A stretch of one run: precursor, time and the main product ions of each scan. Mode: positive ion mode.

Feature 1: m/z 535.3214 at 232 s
```
m=89.0596 i=9882
m=124.0846 i=2095
m=133.0854 i=9999
m=175.0962 i=2292
m=177.0928 i=2568
m=177.1161 i=3874
m=195.1358 i=2253
m=232.1277 i=2588
m=280.1559 i=2232
m=422.0741 i=1976
m=444.1053 i=2174
m=513.2766 i=2372
m=521.3660 i=2292
m=533.2731 i=2312
```

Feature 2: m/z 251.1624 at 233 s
```
m=95.0955 i=235
m=180.9252 i=444
m=191.0225 i=238
m=201.0765 i=192
m=203.9204 i=550
m=205.0621 i=139
m=216.9731 i=135
m=226.9731 i=370
m=232.9586 i=284
m=233.1522 i=281
m=234.9492 i=1830
m=240.1262 i=355
m=241.9220 i=334
m=251.1609 i=9999
```

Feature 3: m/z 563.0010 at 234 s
```
m=87.0532 i=1188
m=89.0605 i=2114
m=107.0710 i=1198
m=133.0864 i=7260
m=134.0903 i=2145
m=168.1012 i=1339
m=177.1118 i=9999
m=221.1422 i=2688
m=243.1555 i=1198
m=244.9063 i=1178
m=283.1795 i=2145
m=309.2162 i=1168
m=441.2719 i=1360
m=561.3343 i=1339
```

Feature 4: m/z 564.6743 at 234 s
```
m=133.0867 i=9999
m=156.0417 i=2331
m=177.1161 i=7319
m=183.1013 i=2331
m=199.1290 i=2876
m=296.1025 i=2135
m=299.8983 i=3137
m=311.1310 i=2179
m=337.0973 i=2048
m=414.2605 i=2026
m=415.2403 i=2353
m=490.7477 i=2179
m=562.3535 i=2157
m=562.9914 i=3835
```

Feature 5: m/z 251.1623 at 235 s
```
m=117.0868 i=397
m=117.9890 i=273
m=123.0673 i=506
m=191.1039 i=490
m=198.9318 i=315
m=204.0200 i=366
m=215.1826 i=242
m=216.9415 i=408
m=232.9322 i=377
m=233.1593 i=717
m=234.9502 i=1517
m=243.0934 i=532
m=251.1621 i=9999
```

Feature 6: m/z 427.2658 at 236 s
```
m=98.9734 i=1075
m=161.0681 i=1064
m=215.9191 i=1564
m=227.1041 i=1118
m=266.1413 i=1129
m=320.0393 i=1172
m=353.9213 i=1216
m=367.6731 i=999
m=379.9829 i=1271
m=392.2432 i=988
m=393.1011 i=1118
m=402.9797 i=1271
m=425.2208 i=1683
m=427.2685 i=9999
```

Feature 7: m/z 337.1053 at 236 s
```
m=115.0789 i=1736
m=161.0625 i=2636
m=193.1641 i=1758
m=195.1416 i=1548
m=207.8913 i=1611
m=213.1469 i=3054
m=259.1083 i=1946
m=284.1856 i=1799
m=285.1094 i=2280
m=286.8824 i=2364
m=303.1851 i=2029
m=319.1912 i=1506
m=335.2227 i=7699
m=337.1022 i=9999
```

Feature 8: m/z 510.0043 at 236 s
```
m=89.0603 i=9999
m=133.0902 i=4685
m=165.0584 i=2090
m=177.1086 i=5253
m=214.1315 i=2231
m=231.1079 i=2434
m=261.9178 i=2008
m=269.1761 i=2069
m=438.2262 i=2210
m=472.0042 i=2008
m=481.9858 i=2069
m=498.4947 i=2333
m=507.2611 i=3427
m=507.4944 i=9369
```

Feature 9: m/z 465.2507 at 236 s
```
m=89.0583 i=9999
m=133.0248 i=3366
m=133.0853 i=3366
m=177.1121 i=8051
m=251.0805 i=4126
m=287.1680 i=3762
m=353.2125 i=3332
m=358.6950 i=3696
m=372.1875 i=3564
m=389.2143 i=4455
m=401.8922 i=3894
m=446.8648 i=4521
m=462.9170 i=3432
m=465.2527 i=4785
```

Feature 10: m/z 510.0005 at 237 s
```
m=95.0117 i=4699
m=133.0882 i=5600
m=147.1050 i=4624
m=290.9273 i=4323
m=350.1733 i=4096
m=386.2208 i=3872
m=392.3923 i=4472
m=415.8293 i=4924
m=453.9616 i=5185
m=498.4961 i=9398
m=499.5037 i=5000
m=507.4990 i=9999
m=507.9960 i=5825
m=508.2931 i=5263
```

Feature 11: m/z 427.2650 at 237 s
```
m=89.0593 i=784
m=98.9760 i=740
m=157.0652 i=704
m=174.1377 i=755
m=211.0784 i=733
m=223.1584 i=856
m=257.0809 i=712
m=331.0971 i=712
m=338.8850 i=762
m=386.1310 i=1229
m=387.8549 i=719
m=392.1167 i=798
m=395.1327 i=1883
m=427.2669 i=9999
```

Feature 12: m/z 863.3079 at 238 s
```
m=133.0880 i=4831
m=153.0915 i=4494
m=203.0665 i=6181
m=225.0907 i=4719
m=247.1409 i=3933
m=449.1234 i=4494
m=459.1617 i=5205
m=477.3161 i=6103
m=618.7841 i=4194
m=683.1884 i=4194
m=845.1602 i=6254
m=861.2562 i=4606
m=861.2902 i=5654
m=863.3148 i=9999
```

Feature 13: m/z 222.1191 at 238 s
```
m=99.0861 i=5131
m=113.0928 i=4611
m=167.0260 i=3471
m=184.0892 i=7255
m=188.9731 i=3886
m=199.9240 i=3471
m=205.0839 i=5283
m=210.8877 i=3161
m=219.9586 i=4145
m=222.1162 i=9999
```

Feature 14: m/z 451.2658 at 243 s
```
m=103.0740 i=2986
m=162.1187 i=1816
m=216.1662 i=1920
m=249.1745 i=2484
m=279.1259 i=2275
m=309.1659 i=2337
m=330.9688 i=2087
m=335.1813 i=9789
m=367.8543 i=1837
m=386.8935 i=2171
m=414.5106 i=1983
m=449.2137 i=2254
m=449.2480 i=3549
m=451.2650 i=9999
```

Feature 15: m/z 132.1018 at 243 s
```
m=86.0963 i=6030
m=113.9641 i=9999
m=132.0998 i=9184
```

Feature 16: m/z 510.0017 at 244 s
```
m=89.0588 i=7050
m=117.0918 i=984
m=119.0729 i=1105
m=133.0863 i=9999
m=145.0855 i=1669
m=146.0970 i=1938
m=166.0891 i=1038
m=177.1105 i=5478
m=210.1117 i=1465
m=221.1369 i=996
m=233.0727 i=1056
m=491.2590 i=1512
m=504.3030 i=1213
m=507.2841 i=1194
```

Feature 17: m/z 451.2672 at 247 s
```
m=124.0788 i=3025
m=133.0891 i=4118
m=182.0658 i=2024
m=251.1255 i=2024
m=331.1571 i=2142
m=339.1502 i=3095
m=358.1488 i=2119
m=375.8047 i=2571
m=395.9933 i=2452
m=397.8231 i=2619
m=435.3309 i=2380
m=448.2595 i=3166
m=449.2510 i=6215
m=451.2670 i=9999
```

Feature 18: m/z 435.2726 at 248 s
```
m=87.0452 i=1199
m=143.0723 i=1439
m=179.0720 i=1262
m=183.0433 i=1300
m=209.0915 i=1427
m=221.0816 i=1149
m=223.1198 i=1477
m=293.9307 i=1187
m=315.8128 i=1907
m=349.9185 i=1503
m=350.1000 i=1590
m=433.2476 i=1326
m=433.2700 i=1413
m=435.2762 i=9999
```

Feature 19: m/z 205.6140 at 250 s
```
m=99.0798 i=1725
m=130.0693 i=1285
m=136.0615 i=1417
m=149.1271 i=1351
m=162.1001 i=1186
m=164.9794 i=1351
m=171.1036 i=1527
m=172.1130 i=1813
m=176.0942 i=5209
m=184.0946 i=1274
m=185.1022 i=9999
m=194.1077 i=7109
m=195.1069 i=1088
m=203.1137 i=5790
```

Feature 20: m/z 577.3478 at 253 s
```
m=80.0553 i=3027
m=89.0594 i=6606
m=103.0749 i=9999
m=133.0868 i=7074
m=177.1122 i=4511
m=235.1507 i=3069
m=259.1660 i=2866
m=283.1751 i=3374
m=342.1076 i=3435
m=357.0930 i=2541
m=493.8013 i=2885
m=519.3000 i=3332
m=559.2607 i=2541
m=575.3235 i=2602
```

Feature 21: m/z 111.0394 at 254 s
```
m=79.0164 i=935
m=82.0241 i=3569
m=88.0217 i=9999
m=91.0310 i=2436
m=97.0275 i=4816
m=109.0345 i=3115
```

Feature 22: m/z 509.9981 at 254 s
```
m=162.1147 i=1969
m=177.1124 i=3012
m=243.1520 i=2483
m=307.0947 i=2448
m=328.1326 i=1952
m=395.0058 i=1918
m=395.4775 i=2978
m=405.1837 i=2088
m=435.2767 i=2517
m=477.8946 i=2123
m=498.4832 i=2003
m=502.2284 i=2636
m=507.4919 i=9999
m=508.0022 i=3029
```

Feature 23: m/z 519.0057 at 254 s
```
m=89.0594 i=3960
m=133.0948 i=3029
m=180.1008 i=2116
m=269.0225 i=2116
m=330.9939 i=2291
m=345.1316 i=2058
m=498.4794 i=5361
m=505.5909 i=2563
m=507.4971 i=9999
m=507.5632 i=2272
m=516.2789 i=2038
m=516.4992 i=2680
m=517.2958 i=3999
m=517.3708 i=4272
```

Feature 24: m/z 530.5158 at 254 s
```
m=133.0854 i=9882
m=147.0989 i=5556
m=177.1095 i=9999
m=219.0511 i=6957
m=269.1329 i=6547
m=323.0949 i=5497
m=334.8157 i=5849
m=379.8431 i=6083
m=391.2180 i=6025
m=400.1019 i=8481
m=461.2438 i=5439
m=491.8595 i=5556
m=498.7892 i=5380
m=507.5252 i=8129
```

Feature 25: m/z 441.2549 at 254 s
```
m=117.0894 i=6279
m=147.1027 i=4069
m=219.1371 i=3488
m=231.0872 i=4108
m=239.0920 i=3257
m=256.0771 i=3332
m=268.1487 i=3410
m=274.9084 i=3798
m=280.1574 i=3877
m=332.9969 i=3257
m=351.9586 i=4882
m=398.3115 i=3217
m=438.7607 i=3720
m=441.2503 i=9999
```

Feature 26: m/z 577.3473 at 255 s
```
m=87.0461 i=6806
m=133.0836 i=6950
m=153.0766 i=6596
m=178.0675 i=7165
m=203.1272 i=6524
m=245.0761 i=6878
m=389.2520 i=8795
m=418.8327 i=9502
m=489.2966 i=7375
m=522.1506 i=9999
m=531.2238 i=7591
m=542.9029 i=8298
m=569.1445 i=6380
m=575.3525 i=8939
```

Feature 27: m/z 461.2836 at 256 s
```
m=103.0731 i=9999
m=117.0935 i=3847
m=147.0977 i=5361
m=165.0975 i=4672
m=221.1437 i=3471
m=222.1535 i=4055
m=224.0953 i=3298
m=228.1312 i=3574
m=233.1466 i=3779
m=285.1655 i=3608
m=305.8252 i=3401
m=432.1148 i=3298
m=434.2277 i=4294
m=446.8600 i=4982
```

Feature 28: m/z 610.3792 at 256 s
```
m=152.0618 i=6166
m=173.1212 i=9999
m=203.0972 i=7274
m=220.0039 i=6054
m=229.1301 i=5888
m=347.2101 i=5832
m=399.1128 i=6498
m=436.3500 i=6720
m=465.8396 i=6554
m=517.3216 i=6054
m=526.9985 i=6276
m=598.7365 i=9721
m=608.3664 i=8162
m=608.8675 i=7612
```

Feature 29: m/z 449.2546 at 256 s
```
m=103.0760 i=9999
m=140.0929 i=9999
m=151.0860 i=9918
m=235.0786 i=6886
m=309.1851 i=6395
m=327.8814 i=7545
m=348.2967 i=8278
m=369.8954 i=6476
m=381.7737 i=7377
m=382.1926 i=6560
m=396.1869 i=9179
m=430.1442 i=6970
m=431.9931 i=6805
m=434.0626 i=6395
```

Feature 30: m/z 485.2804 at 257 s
```
m=77.0610 i=2702
m=103.0734 i=2464
m=118.0923 i=2773
m=133.0864 i=4477
m=151.0761 i=2322
m=177.1143 i=2464
m=207.0795 i=2298
m=249.1432 i=2180
m=261.9226 i=2558
m=285.1722 i=2203
m=326.7129 i=2275
m=417.2495 i=3010
m=482.2772 i=4314
m=485.2791 i=9999
```

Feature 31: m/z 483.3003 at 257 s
```
m=82.9428 i=2182
m=103.0754 i=9999
m=117.0906 i=2878
m=175.0950 i=2350
m=177.1141 i=4148
m=268.1915 i=2182
m=335.3136 i=2925
m=335.8162 i=2398
m=359.0538 i=2326
m=428.8521 i=5229
m=435.0294 i=2350
m=440.9306 i=3069
m=481.2722 i=2446
m=481.3087 i=3620
```

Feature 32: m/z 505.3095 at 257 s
```
m=103.0751 i=9999
m=129.0896 i=2366
m=133.0863 i=7881
m=147.0979 i=2523
m=173.0955 i=2969
m=191.1291 i=6541
m=259.1722 i=2389
m=324.8388 i=2633
m=331.1760 i=2679
m=389.0084 i=4129
m=448.9131 i=2746
m=496.7293 i=2523
m=498.9994 i=2723
m=503.2654 i=3950
```

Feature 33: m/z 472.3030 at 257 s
```
m=89.0611 i=5399
m=91.0653 i=4680
m=103.0747 i=9999
m=129.0686 i=5694
m=167.1082 i=4386
m=177.1061 i=5272
m=217.1270 i=5526
m=301.0911 i=6540
m=325.3098 i=4767
m=347.1934 i=6075
m=401.8879 i=3837
m=407.2236 i=4851
m=459.9779 i=4346
m=470.3389 i=4175
```

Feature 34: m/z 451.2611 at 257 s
```
m=103.0743 i=5883
m=174.0762 i=1771
m=184.1146 i=1643
m=223.0937 i=1557
m=245.1448 i=1800
m=309.1617 i=1614
m=327.7778 i=1828
m=336.1813 i=1600
m=394.6555 i=1485
m=432.2476 i=1600
m=439.2292 i=1586
m=448.2318 i=1485
m=449.2499 i=2086
m=451.2647 i=9999
```

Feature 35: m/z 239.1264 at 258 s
```
m=97.0977 i=1094
m=105.0339 i=1200
m=109.1010 i=1048
m=123.0418 i=1033
m=135.0840 i=1139
m=163.0815 i=1094
m=176.9916 i=1656
m=198.2390 i=1398
m=218.1096 i=2856
m=220.9362 i=1018
m=221.9316 i=1383
m=235.1301 i=623
m=239.1233 i=9999
```

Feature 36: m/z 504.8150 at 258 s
```
m=89.0589 i=4311
m=131.1027 i=3654
m=133.0866 i=8759
m=147.1004 i=9999
m=180.1059 i=3518
m=187.1105 i=3689
m=207.0789 i=3484
m=253.1538 i=3794
m=283.1606 i=6484
m=368.8844 i=3276
m=387.1774 i=3379
m=396.0450 i=4863
m=423.2019 i=3413
m=503.2878 i=4448
```

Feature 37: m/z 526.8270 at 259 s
```
m=89.0575 i=1771
m=103.0758 i=9999
m=103.1046 i=1892
m=147.0995 i=4973
m=161.1171 i=2839
m=177.1139 i=1352
m=191.1273 i=2431
m=212.1307 i=1286
m=259.1698 i=1330
m=327.2278 i=1485
m=355.2444 i=1474
m=374.2034 i=1286
m=418.3394 i=1341
m=526.8199 i=4060
```

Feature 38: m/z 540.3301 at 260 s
```
m=103.0756 i=9999
m=104.0828 i=1443
m=117.0897 i=2030
m=133.0880 i=1688
m=147.1010 i=3535
m=177.1166 i=1485
m=191.1326 i=1656
m=221.1340 i=1592
m=498.4948 i=4497
m=507.4962 i=2361
m=508.0019 i=1581
m=509.9970 i=1581
m=519.0093 i=1816
m=537.3414 i=1485
```

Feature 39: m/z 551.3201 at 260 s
```
m=89.0594 i=429
m=103.0757 i=1080
m=117.0898 i=854
m=133.0843 i=1074
m=133.9685 i=467
m=191.1280 i=659
m=221.1327 i=422
m=491.2854 i=803
m=548.3114 i=809
m=548.8055 i=1348
m=548.8391 i=1249
m=549.3073 i=604
m=549.3408 i=1146
m=551.3186 i=9999
```

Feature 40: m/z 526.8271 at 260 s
```
m=103.0758 i=9999
m=105.0760 i=2187
m=117.0932 i=3105
m=134.0883 i=4062
m=155.1116 i=2558
m=161.1149 i=5097
m=167.0986 i=2109
m=246.1421 i=2207
m=299.1880 i=2148
m=370.9335 i=2500
m=455.9570 i=2500
m=507.4847 i=2754
m=509.9858 i=2539
m=526.8318 i=3222
```

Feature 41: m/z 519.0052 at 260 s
```
m=103.0767 i=5283
m=111.0739 i=3095
m=190.0808 i=2580
m=202.1178 i=2605
m=277.0783 i=2236
m=391.9401 i=2261
m=436.7865 i=2383
m=491.8818 i=2261
m=507.4956 i=9999
m=508.5142 i=2383
m=509.0218 i=2998
m=509.4885 i=2408
m=517.2697 i=3464
m=517.3051 i=3784
```

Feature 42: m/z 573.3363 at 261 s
```
m=89.0584 i=668
m=103.0750 i=1880
m=117.0923 i=576
m=133.0868 i=707
m=147.1003 i=635
m=221.1355 i=547
m=315.1765 i=557
m=387.2204 i=596
m=542.1828 i=640
m=570.3317 i=678
m=570.8450 i=901
m=571.2982 i=586
m=571.3621 i=1148
m=573.3333 i=9999
```

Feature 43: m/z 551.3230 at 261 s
```
m=103.0754 i=3972
m=109.0649 i=1179
m=117.0912 i=1210
m=133.0871 i=1593
m=134.0917 i=1612
m=147.1013 i=2167
m=161.1145 i=1875
m=177.1133 i=1250
m=191.1283 i=1461
m=251.0728 i=1361
m=283.1771 i=1683
m=548.8550 i=1633
m=549.3441 i=2783
m=551.3182 i=9999
```

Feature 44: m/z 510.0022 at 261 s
```
m=103.0747 i=9145
m=133.0847 i=4902
m=148.0996 i=2780
m=243.1607 i=3464
m=278.1438 i=2780
m=309.1464 i=2854
m=352.1375 i=2756
m=451.4910 i=3488
m=498.4921 i=6806
m=498.5635 i=3415
m=500.5026 i=2903
m=507.3036 i=4072
m=507.4964 i=9999
m=508.0033 i=4560
```

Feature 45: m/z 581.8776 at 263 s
```
m=103.0749 i=9999
m=117.0901 i=6230
m=143.1032 i=2654
m=147.1021 i=7109
m=166.0867 i=2866
m=177.1115 i=4028
m=248.7931 i=3127
m=261.1562 i=3056
m=383.9177 i=2654
m=389.8568 i=2915
m=573.9683 i=2986
m=578.8807 i=2724
m=579.3570 i=3176
m=580.3467 i=6303
```

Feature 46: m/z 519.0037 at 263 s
```
m=89.0624 i=4167
m=103.0765 i=9817
m=117.0590 i=4167
m=133.0848 i=5285
m=137.0628 i=3746
m=147.1004 i=6645
m=177.1202 i=5408
m=263.8048 i=3384
m=308.8277 i=3564
m=322.1581 i=3443
m=490.3163 i=4017
m=495.2977 i=3746
m=498.5095 i=6132
m=507.4888 i=9999
```

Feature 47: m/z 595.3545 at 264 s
```
m=117.0911 i=3383
m=133.0847 i=3161
m=165.0918 i=1804
m=175.1350 i=1787
m=279.1013 i=1804
m=354.3301 i=1959
m=365.8665 i=2389
m=410.2696 i=1855
m=420.2782 i=1770
m=437.2572 i=2217
m=478.1862 i=2044
m=593.3675 i=2199
m=593.4053 i=1942
m=595.3481 i=9999
```

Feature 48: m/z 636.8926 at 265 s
```
m=103.0725 i=4311
m=103.0810 i=4311
m=133.0870 i=4265
m=146.0949 i=4450
m=147.1015 i=9999
m=149.0928 i=4863
m=209.0907 i=4587
m=221.1369 i=5961
m=450.1348 i=5185
m=464.7930 i=4082
m=493.2683 i=4677
m=523.2650 i=4863
m=634.0361 i=4082
m=635.3760 i=5185
```

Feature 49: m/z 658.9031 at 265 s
```
m=103.0768 i=3862
m=134.0890 i=2060
m=147.1037 i=3601
m=161.1174 i=3318
m=191.1342 i=2060
m=237.1520 i=2104
m=334.0899 i=2429
m=388.8091 i=2018
m=527.7151 i=2754
m=602.8365 i=2320
m=614.1943 i=2038
m=637.9781 i=2018
m=656.4187 i=4445
m=658.9078 i=9999
```

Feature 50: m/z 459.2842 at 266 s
```
m=103.0766 i=9999
m=117.0914 i=6918
m=133.0824 i=4052
m=140.0950 i=1961
m=147.1028 i=7065
m=177.1136 i=7924
m=178.1122 i=3532
m=182.1056 i=2350
m=191.1224 i=2236
m=221.1435 i=2641
m=235.1589 i=3518
m=279.1730 i=2107
m=327.1746 i=1944
m=384.1101 i=1977
```

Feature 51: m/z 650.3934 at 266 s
```
m=89.0609 i=3401
m=103.0742 i=9999
m=117.0904 i=8412
m=184.1646 i=3083
m=191.1301 i=4294
m=195.1142 i=4638
m=235.1597 i=4062
m=276.0342 i=2881
m=296.8346 i=3142
m=297.1882 i=3286
m=380.7579 i=2998
m=530.3184 i=2968
m=614.0919 i=2939
m=646.7438 i=3457
```

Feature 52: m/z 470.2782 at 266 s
```
m=89.0585 i=1567
m=103.0747 i=2700
m=133.0865 i=6884
m=147.0978 i=2820
m=154.0899 i=1476
m=249.1749 i=1456
m=267.1829 i=1355
m=373.2218 i=1334
m=388.8937 i=1274
m=464.2620 i=1355
m=467.7780 i=2690
m=468.2708 i=1789
m=468.3041 i=1233
m=470.2784 i=9999
```

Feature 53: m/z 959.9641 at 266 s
```
m=129.0892 i=3632
m=180.0613 i=3044
m=266.1149 i=3044
m=634.2018 i=3291
m=656.7419 i=2981
m=748.2587 i=3012
m=772.7368 i=3073
m=897.2613 i=3696
m=901.2780 i=3603
m=903.3811 i=2981
m=922.0522 i=3012
m=956.6448 i=6616
m=957.6453 i=7143
m=959.9697 i=9999
```

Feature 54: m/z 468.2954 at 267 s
```
m=89.0574 i=5590
m=103.0764 i=9999
m=117.0917 i=3835
m=133.0857 i=2776
m=147.1006 i=3454
m=173.0972 i=1727
m=177.1114 i=2029
m=191.1292 i=4279
m=199.0931 i=2095
m=224.1306 i=2683
m=261.1245 i=1557
m=341.7135 i=1518
m=403.2419 i=1597
m=416.3781 i=1754
```

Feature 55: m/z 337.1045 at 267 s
```
m=172.1362 i=689
m=193.1140 i=732
m=211.0924 i=689
m=221.1112 i=954
m=287.0813 i=626
m=295.1630 i=700
m=302.1586 i=626
m=303.1947 i=774
m=310.9163 i=721
m=311.9042 i=520
m=312.8823 i=636
m=335.2224 i=1113
m=335.3979 i=806
m=337.1075 i=9999
```

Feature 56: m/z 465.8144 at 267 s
```
m=87.0446 i=4292
m=103.0956 i=6152
m=115.0765 i=5141
m=117.0925 i=9999
m=133.0858 i=8988
m=147.1034 i=6113
m=255.1659 i=6152
m=300.1621 i=4453
m=303.1787 i=4899
m=305.1456 i=6640
m=312.2018 i=4938
m=374.7350 i=4211
m=446.8491 i=4331
m=449.2623 i=4614
```

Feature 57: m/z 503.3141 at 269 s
```
m=89.0590 i=3818
m=103.0748 i=9999
m=117.0921 i=2697
m=133.0832 i=1949
m=134.0914 i=1706
m=147.1010 i=4821
m=177.1123 i=6030
m=197.0506 i=1557
m=202.1180 i=1557
m=209.1430 i=1442
m=222.1399 i=2087
m=253.1614 i=1776
m=370.3992 i=1372
m=415.6717 i=1407
```

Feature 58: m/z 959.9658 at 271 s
```
m=161.0659 i=1680
m=239.0922 i=1465
m=317.0927 i=2383
m=454.9695 i=1465
m=614.8977 i=2148
m=624.2640 i=1660
m=701.4526 i=1894
m=849.1944 i=1855
m=869.2949 i=1640
m=915.6730 i=1601
m=957.6472 i=1484
m=958.3320 i=1621
m=958.3897 i=2207
m=959.9654 i=9999
```

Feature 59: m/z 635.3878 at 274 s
```
m=103.0777 i=9999
m=117.0904 i=2165
m=147.1017 i=9833
m=161.1194 i=5205
m=177.1130 i=2446
m=191.1308 i=3554
m=200.1080 i=2082
m=238.1444 i=1784
m=297.1988 i=3042
m=495.8206 i=2016
m=585.3824 i=2049
m=597.7645 i=2099
m=606.3668 i=1719
m=633.3749 i=1752
```

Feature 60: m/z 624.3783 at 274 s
```
m=103.0755 i=1391
m=117.0920 i=1991
m=147.1005 i=1267
m=161.1180 i=551
m=177.1122 i=909
m=327.1984 i=651
m=455.9896 i=698
m=521.2850 i=599
m=621.3522 i=711
m=621.4066 i=1150
m=621.8754 i=2374
m=622.0344 i=2964
m=622.4097 i=599
m=624.3705 i=9999
```

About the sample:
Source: Homo sapiens
Acquired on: maXis
Study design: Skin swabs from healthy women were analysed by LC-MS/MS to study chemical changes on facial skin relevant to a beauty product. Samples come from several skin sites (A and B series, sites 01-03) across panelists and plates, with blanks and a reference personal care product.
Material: facial skin swab
Method: C18 reverse phase, ESI positive, maXis
Extract: ethanol-water 1:1
Clinical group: healthy
Study: Shiseido skin samples
MassIVE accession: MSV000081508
